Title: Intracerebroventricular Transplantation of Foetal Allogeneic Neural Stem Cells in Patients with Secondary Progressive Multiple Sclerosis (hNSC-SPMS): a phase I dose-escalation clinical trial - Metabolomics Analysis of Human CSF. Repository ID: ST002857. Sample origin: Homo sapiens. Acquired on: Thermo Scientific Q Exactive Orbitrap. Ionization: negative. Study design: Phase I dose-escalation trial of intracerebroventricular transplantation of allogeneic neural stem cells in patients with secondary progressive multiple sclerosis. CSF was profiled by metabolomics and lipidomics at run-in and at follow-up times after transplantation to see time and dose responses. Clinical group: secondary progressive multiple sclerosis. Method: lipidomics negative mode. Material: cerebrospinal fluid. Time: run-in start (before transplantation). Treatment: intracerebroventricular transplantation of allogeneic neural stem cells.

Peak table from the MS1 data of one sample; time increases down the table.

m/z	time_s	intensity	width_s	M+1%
203.0821	47	9.3e3	7	-
226.1084	47	8.9e3	21	-
270.2523	47	8.7e3	9	-
184.1166	47	8.7e3	14	-
158.0352	47	7.8e3	4	-
344.0389	47	7.2e3	3	-
158.8922	47	6.4e4	49	-
227.0936	47	1.1e4	30	-
214.1084	47	1.0e4	16	-
165.0854	47	8.8e3	18	-
302.1624	47	8.7e3	17	-
161.8932	48	6.6e4	42	-
160.0970	48	1.1e4	32	-
320.1982	48	8.7e3	8	-
172.0872	48	8.3e3	8	-
303.1465	48	7.8e3	2	-
188.0924	48	7.5e3	5	-
164.8946	48	6.9e4	53	-
199.0977	48	9.5e3	9	-
163.0504	48	8.8e3	10	-
154.1057	48	7.4e3	5	-
426.0224	48	1.7e4	46	-
138.0743	48	9.8e3	26	-
271.1203	48	8.5e3	4	-
169.0610	49	1.7e4	44	-
126.0548	49	1.6e4	53	-
173.0924	49	1.0e4	19	-
151.0696	49	8.7e3	9	-
229.1191	49	8.6e3	6	-
346.0560	50	1.1e4	8	-
194.1293	50	1.0e4	25	-
168.9985	50	9.3e3	13	-
227.0218	50	9.1e3	8	-
257.1406	50	8.9e3	16	-
241.1193	50	1.7e4	41	-
274.1565	50	1.5e4	43	-
270.1360	50	1.1e4	25	-
230.1044	50	1.1e4	32	-
166.9743	50	1.1e4	21	-
293.1623	50	1.1e4	11	-
200.9396	50	9.5e3	6	-
272.1514	50	8.7e3	6	-
431.1236	50	8.0e3	7	-
161.0711	51	3.3e4	55	-
149.0598	51	9.2e3	6	-
242.1509	51	8.6e3	3	-
466.1112	51	8.3e3	7	-
191.1283	51	1.1e4	34	-
198.0772	51	9.6e3	24	-
200.0929	51	8.8e3	12	-
221.0929	51	8.2e3	8	-
165.0773	51	1.1e4	24	-
226.1559	51	8.7e3	20	-
314.1628	51	8.3e3	3	-
154.1057	51	7.5e3	15	-
150.0663	52	1.0e5	53	-
127.0865	52	4.0e4	44	-
177.0771	52	3.5e4	35	-
232.1202	52	1.1e4	8	-
242.1045	52	9.9e3	4	-
191.1013	52	9.9e3	13	-
218.1044	52	9.3e3	6	-
210.0880	52	9.2e3	15	-
253.1196	52	8.3e3	6	-
307.1779	52	7.6e3	3	-
252.1718	52	7.5e3	3	-
523.0807	52	9.2e3	4	-
233.1546	52	7.9e3	7	-
258.1249	53	9.9e3	24	-
209.1041	53	9.3e3	15	-
134.0600	53	8.7e3	3	-
237.1437	53	8.6e3	5	-
133.0760	53	8.6e3	7	-
285.1358	53	7.6e3	3	-
232.9654	53	7.3e3	4	-
134.0712	53	1.1e4	37	-
324.1931	53	7.3e3	4	-
202.9028	53	2.8e4	52	-
282.1462	53	1.2e4	28	-
294.1463	53	1.1e4	13	-
161.0823	53	1.0e4	12	-
187.1082	53	8.5e3	12	-
136.0393	53	8.5e3	8	-
130.0862	53	8.4e3	5	-
238.9897	53	8.0e3	2	-
186.0774	53	7.9e3	3	-
194.9811	53	7.2e3	4	-
198.9049	54	2.3e4	42	-
212.0932	54	7.4e3	4	-
199.0976	54	9.0e3	6	-
155.0605	54	7.3e3	5	-
293.1763	55	1.2e4	5	-
194.8827	55	1.1e4	15	-
288.1468	55	7.4e3	5	-
283.2282	55	6.9e3	6	-
255.1250	56	8.0e3	6	-
208.0975	56	8.5e3	8	-
239.2015	56	8.5e3	15	-
190.0616	56	7.0e3	2	-
146.0813	57	1.1e4	32	-
225.1355	57	9.4e3	4	-
200.9397	57	8.5e3	9	-
244.1554	57	8.5e3	9	-
242.8729	57	1.4e4	28	-
200.1733	57	1.2e4	32	-
310.1776	57	1.1e4	32	-
258.1359	57	1.1e4	26	-
257.1406	57	8.8e3	3	-
206.9057	58	1.8e4	38	-
129.0545	58	1.0e4	29	-
524.1355	58	9.2e3	11	-
252.8653	58	8.9e3	10	-
290.1624	58	7.7e3	3	-
218.1044	58	6.8e3	3	-
239.1289	58	1.2e4	4	-
195.1385	58	1.1e4	6	-
149.0598	58	9.3e3	10	-
186.0666	58	8.5e3	11	-
258.8679	58	7.1e3	2	-
187.0618	58	6.8e3	3	-
228.1141	58	9.7e3	24	-
286.9344	58	9.1e3	3	-
150.0744	58	8.1e3	12	-
308.1982	59	8.4e3	8	-
229.1444	59	8.2e3	5	-
283.1918	59	6.9e3	3	-
182.1009	59	6.9e3	3	-
200.1287	59	1.3e4	38	-
291.1466	60	8.0e3	7	-
194.9811	60	7.5e3	3	-
279.1465	60	7.3e3	3	-
142.0400	61	9.0e3	9	-
197.1178	61	8.8e3	9	-
277.1560	61	8.7e3	8	-
293.1623	61	8.0e3	3	-
172.0872	61	7.8e3	5	-
285.1358	61	7.4e3	3	-
223.1336	61	2.4e4	6	-
232.9654	61	9.2e3	4	-
189.0663	61	9.0e3	8	-
255.8663	61	8.7e3	14	-
431.1234	61	8.3e3	5	-
134.0600	61	8.2e3	7	-
191.1013	61	7.7e3	2	-
264.1719	61	1.2e4	28	-
203.1185	61	7.1e3	4	-
204.1236	62	8.0e3	3	-
320.1982	62	7.9e3	5	-
307.1779	63	7.8e3	7	-
377.0582	63	1.4e4	7	-
217.0980	63	1.2e4	32	-
327.1929	63	9.8e3	3	-
209.0667	63	8.5e3	11	-
294.1462	63	8.0e3	5	-
230.1299	63	7.2e3	2	-
286.1665	64	1.3e4	37	-
282.1462	64	8.5e3	3	-
345.0347	65	9.4e3	9	-
201.1240	65	6.5e3	3	-
167.1181	65	1.0e4	33	-
137.0710	65	1.0e5	45	-
279.1717	65	1.2e4	19	-
185.1288	65	1.1e4	29	-
258.8680	65	9.9e3	4	-
183.1132	66	8.9e4	68	10
272.1408	66	1.4e4	20	-
159.1017	66	9.7e3	21	-
159.0139	66	3.8e4	72	-
177.0662	66	2.9e4	43	-
257.1509	66	1.8e4	15	-
253.8663	66	1.7e4	4	-
746.1388	66	1.5e4	32	-
183.1381	66	1.3e4	31	-
194.9813	66	1.1e4	5	-
157.1224	67	9.7e4	54	13
239.4461	67	9.3e4	2	-
321.0622	67	7.8e4	4	-
398.9440	67	5.7e4	3	-
238.6710	67	5.5e4	2	-
206.9961	67	4.6e4	4	-
396.9437	67	2.6e4	6	-
256.8658	67	2.5e4	41	-
254.8650	67	2.3e4	20	-
236.8703	67	2.0e4	21	-
233.1293	67	2.0e4	11	-
174.0010	67	2.0e4	32	-
382.9488	67	1.9e4	9	-
402.9467	67	1.8e4	8	-
203.9042	67	1.7e4	49	-
133.0759	67	1.2e4	4	-
242.0611	67	7.3e4	8	-
400.9448	67	5.9e4	4	-
397.9450	67	3.4e4	7	-
399.9448	67	3.2e4	7	-
201.9038	67	2.8e4	45	-
206.1291	67	2.2e4	10	-
253.1557	67	2.1e4	13	-
239.8715	67	2.0e4	29	-
226.1198	67	1.9e4	8	-
216.1237	67	1.7e4	52	-
378.9518	67	1.7e4	2	-
203.9404	67	1.5e4	14	-
142.0498	67	1.3e4	16	-
203.0816	67	1.2e4	3	-
153.1024	67	8.0e4	46	-
223.1198	67	5.8e4	8	-
238.8701	67	3.2e4	36	-
381.9503	67	2.8e4	6	-
275.1145	67	2.6e4	33	-
265.1556	67	2.3e4	23	-
143.9903	67	1.6e4	60	-
403.0532	67	1.5e4	3	-
142.0863	67	1.4e4	44	-
151.0602	67	1.4e4	13	-
261.0418	68	6.0e4	6	-
210.1243	68	3.5e4	87	-
216.1139	68	2.7e4	45	-
384.9497	68	2.6e4	7	-
179.0929	68	2.2e4	66	-
194.0816	68	1.5e4	6	-
386.9515	68	1.3e4	2	-
143.0815	68	1.1e4	35	-
240.8706	68	3.9e4	42	-
243.1250	68	3.0e4	14	-
228.1236	68	2.2e4	21	-
255.1717	68	1.6e4	10	-
137.0344	68	1.0e4	5	-
222.9371	69	3.9e4	4	-
262.1561	69	3.8e4	62	-
387.0263	69	2.1e4	4	-
264.1715	69	1.6e4	18	-
173.1176	69	1.6e4	56	-
197.1539	69	1.5e4	5	-
198.9411	69	1.5e4	49	-
245.1404	69	1.5e4	10	-
237.1363	69	1.5e4	8	-
372.0660	69	1.4e4	4	-
172.1415	69	1.3e4	5	-
160.9345	69	1.3e4	14	-
163.0866	69	7.9e4	22	-
238.1557	69	3.2e4	20	-
308.1617	69	2.1e4	2	-
224.1283	69	2.0e4	8	-
170.0927	69	1.3e4	4	-
173.0923	69	1.1e4	6	-
238.6761	69	4.7e4	2	-
224.3795	69	3.3e4	4	-
447.0643	69	2.2e4	6	-
206.9057	69	1.9e4	12	-
224.6747	69	1.5e4	3	-
292.1673	69	1.2e4	2	-
276.1715	70	1.5e4	8	-
214.1889	70	1.5e4	4	-
276.1357	70	1.4e4	5	-
445.2961	70	1.4e4	4	-
128.0341	70	1.1e4	37	-
159.8928	70	8.7e4	8	-
199.1333	70	3.8e4	97	-
299.0066	70	2.2e4	3	-
209.0928	70	2.2e4	45	-
200.9031	70	1.9e4	13	-
671.0992	70	1.7e4	10	-
201.9404	70	1.6e4	44	-
135.0440	70	1.5e4	49	-
167.1179	70	9.5e3	5	-
164.0900	70	8.9e3	4	-
151.0866	70	5.5e4	110	-
289.1672	70	2.6e4	49	-
447.0824	70	1.8e4	38	-
250.8668	70	1.6e4	6	-
186.0663	70	1.1e4	3	-
187.1079	70	9.3e3	3	-
175.1333	70	8.9e3	3	-
173.0712	71	2.3e4	61	-
233.1292	71	2.2e4	17	-
210.1130	71	2.0e4	58	-
242.8731	71	1.8e4	10	-
285.0266	71	1.5e4	9	-
199.0976	71	1.2e4	3	-
204.0778	71	9.9e3	5	-
141.0521	71	9.1e3	4	-
202.0288	71	5.6e4	10	-
253.1552	71	2.0e4	16	-
218.1292	71	1.7e4	12	-
185.1286	71	1.4e4	3	-
200.0926	71	1.2e4	4	-
191.1281	71	1.2e4	5	-
228.1138	71	1.2e4	4	-
341.2079	71	1.1e4	8	-
301.0056	72	3.1e4	8	-
191.0188	72	1.8e4	10	-
176.0919	72	1.5e4	4	-
236.9708	72	1.5e4	7	-
155.0703	72	1.3e4	11	-
378.9516	72	1.3e4	3	-
208.0968	72	1.1e4	8	-
150.0119	72	1.0e4	4	-
181.0612	72	1.0e4	4	-
233.1048	72	9.0e3	4	-
143.0452	72	7.1e4	58	-
234.8718	72	2.7e4	39	-
179.0704	72	1.7e4	32	-
157.0610	72	1.3e4	49	-
184.1168	72	1.2e4	3	-
162.0187	72	1.1e4	22	-
155.0605	72	9.2e3	2	-
137.0708	73	9.2e4	6	-
207.1134	73	5.7e4	111	-
237.8711	73	3.0e4	36	-
258.1243	73	1.5e4	5	-
212.0752	73	1.2e4	2	-
244.1204	73	1.2e4	3	-
282.1825	73	1.5e4	4	-
195.0772	73	1.4e4	7	-
180.8585	73	1.2e4	7	-
288.1816	73	1.1e4	5	-
158.0351	73	9.0e3	5	-
239.4464	74	6.2e4	2	-
252.1347	74	2.0e4	14	-
218.0936	74	1.5e4	6	-
214.1086	74	1.1e4	3	-
283.0492	74	1.0e4	4	-
154.0610	74	9.5e3	6	-
268.1666	74	1.5e4	4	-
129.0544	74	1.3e4	7	-
197.1174	74	1.3e4	3	-
230.1300	74	1.2e4	4	-
196.1337	74	8.2e3	4	-
158.9745	74	8.1e4	16	-
281.1511	74	1.6e4	9	-
254.8649	74	1.5e4	3	-
274.1565	74	1.4e4	6	-
294.1459	74	1.4e4	2	-
240.1356	74	1.3e4	7	-
237.1436	74	1.2e4	4	-
206.9423	74	1.2e4	5	-
179.0561	74	9.7e3	6	-
206.1178	74	8.6e3	3	-
248.0793	75	4.4e4	22	-
301.1441	75	1.3e4	5	-
524.1356	75	1.2e4	2	-
238.9899	75	1.7e4	7	-
277.1666	75	1.6e4	7	-
169.0607	75	1.5e4	13	-
159.0554	75	1.4e4	10	-
175.1332	76	1.3e4	3	-
146.9649	77	6.1e4	18	-
211.1084	77	5.4e4	117	-
171.0191	77	1.6e4	51	-
182.1177	77	1.4e4	34	-
285.0649	77	1.3e4	4	-
247.1200	77	1.2e4	3	-
195.1385	77	9.7e3	8	-
164.0819	77	7.3e4	5	-
267.1356	77	1.6e4	10	-
375.0426	77	1.4e4	4	-
167.1178	77	1.2e4	4	-
292.1667	77	1.1e4	3	-
150.0662	77	8.7e4	7	-
345.0342	77	1.8e4	16	-
220.9951	77	1.6e4	10	-
301.1668	77	1.5e4	2	-
299.0509	77	1.4e4	3	-
194.1177	77	1.3e4	9	-
281.2489	78	2.6e4	34	-
329.0214	78	2.2e4	22	-
241.1558	78	2.2e4	29	-
183.1021	78	1.6e4	24	-
189.1239	78	1.2e4	5	-
141.0521	78	1.1e4	4	-
147.0663	78	8.2e3	5	-
227.1397	78	2.1e4	16	-
223.1076	78	2.0e4	5	-
146.0235	78	1.7e4	10	-
164.0900	78	1.3e4	4	-
288.1817	78	1.1e4	6	-
129.0909	78	9.3e3	8	-
225.1602	78	2.0e4	56	-
199.1084	78	2.0e4	60	-
279.1718	78	1.7e4	12	-
249.1239	78	1.6e4	7	-
214.1889	78	1.5e4	4	-
136.0393	78	1.1e4	6	-
192.9803	78	1.1e4	4	-
202.0288	79	6.5e4	2	-
239.1637	79	2.3e4	4	-
522.0832	79	1.7e4	22	-
524.1358	79	1.4e4	7	-
294.1825	79	1.4e4	7	-
173.0923	79	8.3e3	3	-
161.0446	79	5.7e4	16	-
222.9330	79	4.9e4	3	-
372.0658	79	1.4e4	8	-
199.0976	79	1.2e4	4	-
422.8551	79	9.7e3	3	-
190.0871	79	9.5e3	4	-
226.1441	80	2.4e4	31	-
192.1019	80	1.7e4	18	-
378.9517	80	1.4e4	7	-
382.9492	80	1.2e4	3	-
